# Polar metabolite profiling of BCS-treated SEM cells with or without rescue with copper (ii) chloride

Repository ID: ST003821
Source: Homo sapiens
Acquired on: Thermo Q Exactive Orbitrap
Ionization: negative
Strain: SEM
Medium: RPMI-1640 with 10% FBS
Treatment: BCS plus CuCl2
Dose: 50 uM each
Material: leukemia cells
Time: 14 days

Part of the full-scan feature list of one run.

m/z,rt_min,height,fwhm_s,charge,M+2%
361.078,8.28,1.8e5,10,-,-
394.923,8.28,1.7e5,27,-,-
247.026,8.28,1.0e5,4,-,-
201.052,8.28,1.8e6,19,-,-
87.009,8.28,1.6e6,6,-,-
325.095,8.28,1.0e6,6,-,-
155.000,8.28,6.4e5,9,-,-
351.094,8.28,5.8e5,8,-,-
277.057,8.28,5.2e5,9,-,-
326.073,8.28,5.0e5,4,-,-
295.048,8.28,3.7e5,3,-,-
286.003,8.28,3.6e5,6,-,-
248.054,8.28,3.2e5,10,-,-
343.052,8.28,3.2e5,4,-,-
134.272,8.28,3.1e5,6,-,-
229.959,8.28,2.6e5,9,-,-
339.064,8.28,2.6e5,9,-,-
86.025,8.28,2.5e5,7,-,-
387.057,8.28,2.5e5,9,-,-
347.062,8.28,2.0e5,21,-,-
261.042,8.28,2.0e5,3,-,-
407.085,8.28,1.8e5,4,-,-
287.041,8.28,1.7e5,12,-,-
244.985,8.28,1.6e5,3,-,-
411.022,8.28,1.6e5,6,-,-
359.063,8.28,1.5e5,22,-,-
233.030,8.28,1.4e5,3,-,-
238.007,8.30,8.2e5,6,-,-
246.057,8.30,7.1e5,12,-,-
319.995,8.30,2.3e5,8,-,-
217.048,8.31,1.9e6,10,-,-
173.009,8.31,1.6e6,10,-,-
118.051,8.31,7.9e5,7,-,-
249.025,8.31,6.9e5,9,-,-
219.046,8.31,6.8e5,10,-,-
257.030,8.31,6.6e5,11,1,-
291.072,8.31,6.5e5,12,1,-
247.046,8.31,6.2e5,11,-,-
207.051,8.31,5.5e5,12,-,-
329.052,8.31,5.5e5,6,-,-
